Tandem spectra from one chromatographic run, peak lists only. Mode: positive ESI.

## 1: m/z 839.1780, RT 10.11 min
839.176 100
226.953 17
362.928 6
355.070 5
299.061 5
223.066 3
357.066 3
158.964 3
359.031 3
356.063 3
430.904 3
371.105 2
372.108 2
224.070 2
301.058 2
300.058 2
225.050 1
358.069 1
361.035 1
360.023 1
297.080 1
373.075 1
362.879 1
375.057 1
355.028 1
216.923 1
294.938 1
285.009 1
228.955 1
135.009 1
431.087 1
270.975 1
375.095 1
429.110 1
226.044 1
286.005 1

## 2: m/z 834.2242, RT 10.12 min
355.066 100
226.953 76
299.061 65
223.062 46
301.139 36
356.066 35
300.061 31
225.047 26
371.102 25
359.029 23
362.925 21
284.998 19
373.094 18
374.086 16
357.068 15
430.916 14
360.038 14
286.008 13
431.078 12
158.961 12
224.066 12
361.027 11
372.109 11
303.021 11
225.009 11
373.068 11
281.049 10
553.463 10
216.917 10
831.276 10
270.981 10
609.192 8
218.908 8
430.088 8
832.292 8
297.086 8

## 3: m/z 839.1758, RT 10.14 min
839.175 100
226.951 35
430.908 7
362.916 6
356.065 5
355.065 5
299.048 5
225.048 4
158.968 3
357.068 3
294.938 3
223.064 3
429.091 2
430.873 2
226.886 2
301.067 2
358.033 2
216.923 2
361.015 2
374.082 2
298.953 2
300.070 2
359.995 2
218.927 2
300.020 2
360.032 2
371.100 1
355.020 1
200.935 1
300.982 1
372.093 1
224.054 1
373.085 1
134.984 1
146.989 1
226.019 1

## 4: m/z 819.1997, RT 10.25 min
819.201 100
226.953 36
270.985 18
817.172 18
216.924 14
200.952 13
184.073 10
158.964 8
684.587 8
817.239 7
135.007 7
294.928 7
362.908 6
271.978 5
225.048 5
421.232 5
242.935 5
227.954 5
693.403 4
244.983 4
352.895 4
687.568 4
268.983 4
579.512 4
224.072 4
420.834 4
815.625 4

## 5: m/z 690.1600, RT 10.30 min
690.160 100
361.024 6
362.026 4
360.029 3
357.065 3
239.094 3
359.028 3
226.952 3
225.044 3
431.086 2
241.097 2
240.100 2
227.038 2
432.085 2
167.056 2
216.922 2
356.069 2
358.071 2
433.081 1
363.019 1
287.009 1
430.087 1
226.043 1
168.055 1
301.054 1
169.060 1
285.012 1
343.010 1
299.058 1
420.991 1
300.064 1
344.025 1
302.055 1

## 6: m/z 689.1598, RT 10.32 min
689.160 100
361.027 7
359.027 5
360.026 5
239.095 5
225.042 4
167.059 4
431.087 4
357.066 3
362.025 3
241.094 3
356.068 2
430.086 2
432.085 2
355.070 2
240.097 2
226.045 2
299.062 2
285.009 2
227.043 1
300.064 1
343.016 1
301.061 1
358.069 1
429.082 1
287.010 1
341.018 1
221.083 1
149.047 1
286.009 1
420.990 1
618.513 1
169.056 1
363.026 1
223.062 1
617.507 1

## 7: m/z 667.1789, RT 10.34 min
359.026 100
167.059 42
225.047 38
360.026 32
239.092 29
299.064 21
311.291 21
361.027 16
285.010 15
355.071 15
226.951 14
240.095 11
300.063 11
312.299 9
342.994 9
429.100 8
226.047 8
341.015 8
158.968 7
303.029 7
135.008 7
429.074 5
287.007 5
223.063 5
149.037 4
200.953 4
227.025 4
342.023 4
356.070 4
418.999 4
147.069 4
344.986 3
324.886 3
357.072 3
286.011 3
169.052 3

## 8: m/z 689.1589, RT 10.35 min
689.159 100
361.026 9
359.028 7
360.028 6
239.096 6
225.046 4
167.058 4
431.085 4
357.066 4
240.098 3
355.069 3
356.069 3
430.088 2
362.024 2
299.062 2
241.093 2
226.045 2
429.087 2
432.088 2
301.060 2
227.042 2
287.010 2
300.062 1
358.069 1
343.015 1
420.993 1
285.010 1
149.045 1
169.054 1
168.062 1
223.063 1
226.952 1
363.024 1
686.434 1
286.008 1
221.085 1

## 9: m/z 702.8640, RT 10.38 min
226.951 100
184.075 48
158.967 29
294.946 8
362.923 8
430.908 5
227.959 3
228.960 3
226.878 3
134.978 2
383.804 2

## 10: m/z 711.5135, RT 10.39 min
643.527 100
644.533 46
226.944 20
299.064 12
645.529 9
270.977 8
176.067 8
374.075 7
355.066 7
167.055 7
437.180 6
356.064 6
286.011 6
642.599 6
256.895 6
216.933 6
315.007 6
708.139 6
300.076 5
327.213 5
643.383 5
643.284 5
239.087 5
643.334 5
173.996 5
284.992 5
373.076 5
644.447 5
324.101 5
386.209 5
216.089 4

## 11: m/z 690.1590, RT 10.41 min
690.163 100
361.025 14
167.056 13
226.948 11
360.031 10
241.093 9
359.024 8
239.093 8
362.021 7
216.924 7
240.097 6
225.047 5
299.065 5
431.075 5
357.071 5
226.042 5
355.074 4
158.966 4
432.092 4
358.059 3
168.060 3
686.425 3
356.065 3
363.024 3
300.063 3
301.060 3
287.003 3
618.512 3
227.038 3
169.054 3
430.088 3
420.991 2
343.018 2
242.097 2
286.016 2
319.220 2

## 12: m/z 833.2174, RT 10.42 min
833.227 100
226.956 32
831.184 15
158.966 14
218.926 10
354.890 9
299.066 8
362.924 6
225.049 5
437.176 5
176.070 5
216.925 5
200.953 5
829.641 5
831.133 5
223.059 4
275.075 4
422.876 4
831.259 4
257.081 4
417.171 4
270.969 4
270.945 4
284.984 4

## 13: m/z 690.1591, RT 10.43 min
690.160 100
361.021 25
226.954 17
216.923 14
360.026 13
362.028 12
167.056 11
158.966 10
359.028 9
227.039 9
319.216 9
239.096 8
241.089 8
356.070 8
358.064 8
420.997 8
225.043 7
240.095 7
618.518 6
301.053 6
352.901 6
432.079 5
299.055 5
226.047 5
357.061 5
431.089 5
135.005 4
355.073 4
285.001 4
363.021 4
226.029 4
300.065 4
168.046 4
287.009 3
169.056 3
619.511 3

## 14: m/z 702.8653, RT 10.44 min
226.952 100
158.966 33
184.074 27
362.931 6
226.890 6
135.003 5
362.905 3
294.940 3
430.922 3
185.078 3
227.948 3
421.219 2
500.984 2

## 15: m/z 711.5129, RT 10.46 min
643.526 100
644.526 38
226.948 34
645.521 12
643.412 12
355.077 8
135.005 8
226.920 7
200.952 7
361.015 5
158.961 5
374.218 5
243.945 5
339.296 5
438.124 5
244.969 5
270.983 5
175.036 5
381.938 5
294.934 5
312.039 5
385.148 4

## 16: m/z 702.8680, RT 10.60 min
226.953 100
158.965 28
184.076 24
294.930 6
362.926 6
227.954 3
159.969 3
632.493 3
184.048 3
430.923 2
362.893 2
135.002 2
162.053 2

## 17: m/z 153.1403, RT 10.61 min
153.142 100
96.086 10
144.094 4
125.105 4
111.094 4
99.074 3
151.157 2

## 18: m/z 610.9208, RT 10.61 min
200.954 100
239.097 66
270.979 62
355.066 61
135.002 32
299.064 30
356.067 27
285.016 18
226.955 16
167.059 16
357.060 15
241.095 13
336.930 12
420.003 10
373.071 9
300.065 9
283.244 9
418.992 9
284.947 8
301.049 8
415.003 8
415.037 8
491.055 8
200.917 8
271.976 8
303.025 8
201.955 7
404.933 6
489.055 6
158.971 6
270.922 5
240.099 5
221.087 5
239.043 5
374.073 5
431.987 5

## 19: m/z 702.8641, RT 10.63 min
226.952 100
158.966 24
184.074 20
362.929 8
294.938 5
430.921 3
227.951 3
430.904 2

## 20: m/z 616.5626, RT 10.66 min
616.555 100
262.254 4
226.954 3
162.050 3
176.064 3
337.227 3

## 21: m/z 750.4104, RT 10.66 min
709.379 100
711.382 58
710.385 47
616.565 40
712.377 11
270.972 8
617.551 8
712.335 7
135.004 6
226.954 5
710.236 4
694.346 4
146.982 3
421.241 3
653.324 3
693.328 3
158.965 3
216.914 2
617.448 2
569.456 2
709.173 2

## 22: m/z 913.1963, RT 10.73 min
913.198 100
226.954 21
158.969 7
355.069 7
642.574 5
356.068 5
223.064 4
357.072 3
299.066 3
285.008 3
359.021 3
300.058 3
294.934 3
371.087 3
360.025 2
301.059 2
361.028 2
372.099 2
298.078 2
270.981 2
429.087 2
373.096 2
430.082 2
227.947 2
643.596 2
224.065 2
304.012 2
288.010 1
358.027 1
298.971 1
228.958 1
225.041 1
300.032 1
303.013 1
642.522 1
431.088 1

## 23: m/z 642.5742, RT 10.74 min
642.573 100
226.950 10
158.964 7
262.255 6
280.280 6
264.277 4
284.245 4
200.951 4
299.105 3
640.415 3
312.304 3
437.179 3
232.907 3

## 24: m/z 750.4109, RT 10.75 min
709.377 100
711.382 68
616.558 53
710.386 50
270.977 31
709.296 25
712.372 21
158.964 19
226.952 17
134.994 16
617.563 16
421.227 13
710.234 10
617.471 10
146.985 9
711.299 9
227.954 8
184.078 8
406.958 7
694.476 7
709.176 6
693.430 6
200.957 6
218.929 6
294.937 5
216.909 5
216.929 5
480.907 5
693.357 5
695.364 5
216.879 5
186.085 5
413.002 5

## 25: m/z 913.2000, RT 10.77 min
913.198 100
226.952 45
642.583 12
158.969 12
357.077 7
299.060 6
300.060 6
336.934 5
223.066 5
643.586 5
167.054 4
355.073 4
371.100 4
241.072 4
361.035 4
294.937 4
356.065 4
200.956 3
372.100 3
301.066 3
430.076 3
225.055 3
359.060 3
359.035 3
302.134 2
301.040 2
313.022 2
298.028 2
357.036 2
303.000 2
109.108 2
174.939 2
227.959 2
312.034 2
375.082 2
373.078 2

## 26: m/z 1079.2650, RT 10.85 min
1077.270 100
1079.262 78
226.946 24
158.963 10
270.979 8
1077.086 8
430.910 8
362.925 7
216.924 5
447.122 5
294.930 4
356.059 4
877.627 4
634.881 4
420.887 4
875.701 4
223.065 3
421.231 3
358.020 3
285.023 3
448.083 3
374.096 3
668.977 3
357.063 3
315.223 3
1076.997 3
404.901 3
534.825 3
906.701 3
417.007 3
480.924 3
668.901 3
355.044 3
372.077 3
1076.443 3
668.612 3

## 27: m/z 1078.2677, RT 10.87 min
1078.261 100
226.949 39
362.926 12
371.098 11
270.967 10
355.060 9
294.940 8
356.066 8
357.064 7
360.029 7
430.893 6
300.051 6
158.966 6
167.054 6
373.074 6
430.923 6
352.897 6
359.018 5
448.928 4
226.903 4
135.001 4
876.678 4
227.958 4
146.983 4
372.103 4
461.183 4
430.057 3
340.993 3
635.870 3
437.195 3
598.773 3
216.929 3
372.066 3
490.849 3
431.085 3
686.622 3

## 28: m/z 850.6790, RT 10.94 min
850.689 100
226.954 37
270.979 14
718.632 8
158.953 7
218.925 7
312.042 6
146.978 6
848.666 6
231.096 6
782.550 6
512.914 6
139.149 6
308.958 6
576.924 5
198.954 5

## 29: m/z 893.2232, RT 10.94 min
893.226 100
226.953 92
158.968 43
420.880 15
362.932 12
430.915 11
348.995 11
270.990 9
226.910 9
294.943 8
689.630 7
828.553 7
406.931 6
216.912 6
362.853 6
162.044 6

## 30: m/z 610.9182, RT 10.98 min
270.977 100
135.006 79
200.955 69
355.067 60
226.954 24
158.967 21
239.095 20
167.056 20
357.076 18
356.066 16
299.061 15
609.337 14
418.986 13
336.927 12
357.048 11
271.981 11
303.020 11
241.096 11
270.898 9
373.080 9
269.990 8
251.261 8
225.027 8
356.029 8
272.027 7
415.014 7
134.028 7
167.032 6
338.976 6
415.043 6
136.008 6
226.926 6
337.936 5
202.970 5
205.043 5
272.984 5

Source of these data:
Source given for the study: animalia
Acquired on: maXis
Preparation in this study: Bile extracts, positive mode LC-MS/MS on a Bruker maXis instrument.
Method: positive mode LC-MS/MS, maXis
Material: bile
Title: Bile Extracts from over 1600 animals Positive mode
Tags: Bile Acids, Animals, Bile Salts
MassIVE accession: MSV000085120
